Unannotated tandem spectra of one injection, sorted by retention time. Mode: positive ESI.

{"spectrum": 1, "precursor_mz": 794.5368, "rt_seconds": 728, "peak_list": {"184.0728": 100, "735.4549": 15, "146.9806": 14, "185.0759": 13, "611.4641": 13, "794.5453": 11, "735.5306": 10, "794.5379": 10, "612.4776": 9, "613.4740": 9}}

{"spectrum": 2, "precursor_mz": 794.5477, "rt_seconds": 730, "peak_list": {"184.0726": 100, "735.4583": 18, "146.9807": 15, "611.4637": 13, "612.4652": 10, "735.5225": 10, "185.0767": 7, "736.5275": 7, "736.4678": 6, "186.0760": 6}}

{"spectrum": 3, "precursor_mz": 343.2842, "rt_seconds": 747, "peak_list": {"184.0723": 100, "264.2673": 78, "124.9986": 17, "166.0608": 13, "98.9815": 11, "250.2506": 10, "265.2678": 10, "185.0779": 6, "256.2652": 6, "180.0302": 6}}

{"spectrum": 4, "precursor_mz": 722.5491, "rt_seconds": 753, "peak_list": {"542.4894": 100, "666.4797": 73, "184.0729": 43, "543.4917": 22, "667.4849": 18, "146.9814": 16, "722.5409": 5, "185.0760": 5, "502.4962": 5, "520.5034": 4}}

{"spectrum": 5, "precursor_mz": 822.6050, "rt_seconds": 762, "peak_list": {"184.0727": 100, "643.4674": 18, "767.4618": 13, "146.9807": 11, "822.6017": 11, "185.0759": 10, "639.5123": 7, "125.0008": 6, "763.5070": 5, "820.6107": 5}}

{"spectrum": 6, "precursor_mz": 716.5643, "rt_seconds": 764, "peak_list": {"184.0726": 100, "264.2676": 93, "536.5008": 30, "518.4907": 24, "265.2710": 19, "252.2673": 19, "282.2778": 11, "519.4916": 11, "506.4897": 10, "537.5065": 8}}

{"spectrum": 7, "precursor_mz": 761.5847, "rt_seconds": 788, "peak_list": {"184.0732": 100, "623.5031": 35, "185.0758": 10, "624.5051": 9}}

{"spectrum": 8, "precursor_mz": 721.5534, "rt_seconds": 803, "peak_list": {"184.0729": 100, "361.2732": 51, "364.2599": 14, "362.2740": 11, "279.2672": 8, "583.5097": 7, "185.0761": 7, "203.1793": 6, "269.2245": 6, "109.1011": 5}}

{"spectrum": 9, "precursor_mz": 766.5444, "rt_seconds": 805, "peak_list": {"184.0734": 100, "625.5172": 23, "626.5206": 12, "627.5291": 8, "341.3039": 7, "185.0757": 5, "339.2878": 4, "623.4996": 4}}

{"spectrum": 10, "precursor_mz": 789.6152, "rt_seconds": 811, "peak_list": {"184.0734": 100, "651.5331": 33, "185.0762": 14, "652.5363": 9, "786.5908": 6, "186.0770": 4}}

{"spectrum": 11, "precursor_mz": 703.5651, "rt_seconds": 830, "peak_list": {"184.0724": 100, "339.2870": 16, "561.5038": 13, "185.0770": 13, "561.5107": 9, "563.5521": 9, "337.2735": 9, "313.2723": 9, "149.1331": 7, "124.9999": 7}}

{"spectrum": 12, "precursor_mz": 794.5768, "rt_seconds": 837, "peak_list": {"184.0731": 100, "651.5295": 30, "653.5465": 27, "654.5484": 13, "655.5665": 11, "652.5317": 9, "656.5690": 5, "133.1007": 5, "186.0786": 4, "185.0740": 4}}

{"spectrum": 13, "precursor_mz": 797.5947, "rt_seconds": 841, "peak_list": {"184.0732": 100, "655.5652": 27, "656.5737": 16, "653.5519": 11, "185.0753": 7, "125.0001": 6, "654.5480": 6, "657.5697": 6, "267.2621": 4, "358.3098": 4}}

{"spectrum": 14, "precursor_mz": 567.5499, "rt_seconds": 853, "peak_list": {"264.2698": 100, "252.2653": 28, "236.2343": 20, "266.2763": 18, "300.2867": 15, "217.2422": 14, "265.2686": 14, "284.2911": 13, "310.3015": 12, "282.2808": 11}}

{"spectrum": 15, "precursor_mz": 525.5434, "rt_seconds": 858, "peak_list": {"268.2963": 100, "269.2970": 42, "506.5240": 34, "256.2610": 33, "286.3148": 18, "507.5390": 17, "508.5208": 15, "97.1043": 13, "256.2144": 13, "257.2710": 12}}

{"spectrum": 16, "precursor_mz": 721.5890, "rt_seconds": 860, "peak_list": {"184.0722": 100, "125.0019": 10, "200.9927": 9, "185.0788": 9, "577.5092": 8, "361.2686": 8, "578.5317": 8, "175.1079": 7, "580.5184": 6, "625.5594": 6}}

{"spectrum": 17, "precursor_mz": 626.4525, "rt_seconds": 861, "peak_list": {"232.1326": 100, "623.0284": 93, "624.0338": 28, "626.4551": 22, "610.4270": 20, "233.1329": 17, "234.1393": 15, "622.0361": 13, "212.1562": 13, "217.1411": 13}}

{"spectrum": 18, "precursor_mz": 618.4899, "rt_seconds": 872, "peak_list": {"262.2503": 100, "540.0031": 95, "558.0202": 30, "477.9890": 29, "216.1394": 26, "618.4902": 26, "264.2674": 23, "269.9357": 21, "250.2528": 21, "280.2613": 19}}

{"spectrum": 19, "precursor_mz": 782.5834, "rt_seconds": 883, "peak_list": {"184.0728": 100, "641.5831": 10, "417.3467": 9, "185.0719": 9, "113.1439": 8, "363.2949": 7, "575.5054": 7, "359.3265": 7, "146.9914": 7, "778.8763": 7}}

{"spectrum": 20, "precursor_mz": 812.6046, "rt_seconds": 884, "peak_list": {"184.0728": 100, "185.0775": 25, "810.5819": 22, "124.9978": 13, "725.5182": 13, "627.5437": 12, "810.6188": 11, "809.5887": 11, "429.1219": 10, "602.5505": 10}}

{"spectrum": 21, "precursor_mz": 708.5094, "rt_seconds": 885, "peak_list": {"607.3924": 100, "551.3279": 93, "663.4480": 80, "495.2653": 60, "608.3906": 53, "664.4543": 52, "552.3272": 36, "496.2682": 22, "439.2041": 20, "609.3903": 12}}

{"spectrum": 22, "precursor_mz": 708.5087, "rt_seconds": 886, "peak_list": {"607.3885": 100, "551.3278": 97, "663.4502": 94, "495.2635": 64, "552.3311": 35, "664.4548": 32, "608.3934": 24, "439.2030": 22, "496.2676": 22, "609.3924": 9}}

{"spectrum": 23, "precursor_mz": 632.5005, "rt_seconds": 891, "peak_list": {"632.5002": 100, "616.4690": 33, "202.1225": 17, "617.4808": 13, "262.2520": 10, "351.1829": 10, "366.2048": 8, "588.4427": 7, "250.2534": 7, "184.1770": 6}}

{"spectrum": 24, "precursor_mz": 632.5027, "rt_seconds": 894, "peak_list": {"632.5004": 100, "616.4693": 17, "202.1198": 15, "617.4791": 11, "366.2059": 11, "151.0746": 11, "354.2064": 10, "216.1341": 6, "415.3545": 6, "205.1230": 6}}

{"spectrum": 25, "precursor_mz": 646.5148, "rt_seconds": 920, "peak_list": {"232.1324": 100, "338.1700": 12, "204.0954": 12, "495.3153": 11, "217.1105": 11, "276.2674": 10, "233.1377": 10, "522.3115": 9, "631.4974": 9, "118.9602": 9}}

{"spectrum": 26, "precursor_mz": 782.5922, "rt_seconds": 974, "peak_list": {"184.0730": 100, "641.5799": 11, "146.9809": 9, "780.5522": 7, "185.0744": 5, "721.4783": 5, "597.4819": 4, "642.5822": 4, "599.4974": 3}}

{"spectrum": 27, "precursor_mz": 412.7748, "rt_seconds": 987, "peak_list": {"337.2043": 100, "319.1938": 97, "163.0154": 37, "320.1961": 19, "355.2155": 15, "338.2057": 13, "124.9976": 13, "181.0240": 12, "339.2089": 12, "341.2346": 12}}

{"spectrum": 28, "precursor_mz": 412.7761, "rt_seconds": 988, "peak_list": {"337.2024": 100, "319.1928": 99, "338.2048": 37, "125.0000": 34, "345.2067": 22, "341.2333": 21, "184.0734": 17, "136.9305": 17, "320.1964": 16, "344.2030": 14}}

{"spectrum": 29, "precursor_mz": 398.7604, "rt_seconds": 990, "peak_list": {"115.9591": 100, "319.1910": 66, "337.2035": 58, "184.0720": 36, "125.0007": 34, "338.2102": 32, "117.9610": 28, "353.9521": 28, "133.9663": 28, "373.9611": 26}}

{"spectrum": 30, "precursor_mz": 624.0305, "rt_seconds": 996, "peak_list": {"622.0287": 100, "540.0060": 11, "477.9891": 6, "558.0160": 4, "393.9689": 3}}

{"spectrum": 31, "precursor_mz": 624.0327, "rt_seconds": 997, "peak_list": {"622.0284": 100, "540.0048": 11, "477.9877": 5, "558.0157": 4, "393.9694": 4}}

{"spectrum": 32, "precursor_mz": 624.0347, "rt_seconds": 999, "peak_list": {"622.0286": 100, "540.0059": 14, "477.9881": 5, "558.0173": 5, "475.9918": 3}}

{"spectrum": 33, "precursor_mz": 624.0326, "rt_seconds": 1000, "peak_list": {"622.0284": 100, "540.0056": 13, "477.9889": 7, "558.0152": 5, "393.9708": 4, "475.9922": 4}}

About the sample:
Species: Mus musculus
Acquired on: maXis
Preparation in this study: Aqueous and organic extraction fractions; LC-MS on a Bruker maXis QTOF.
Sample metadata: extract: aqueous
Dataset: Mouse dataset
Keywords: Mouse
Accession: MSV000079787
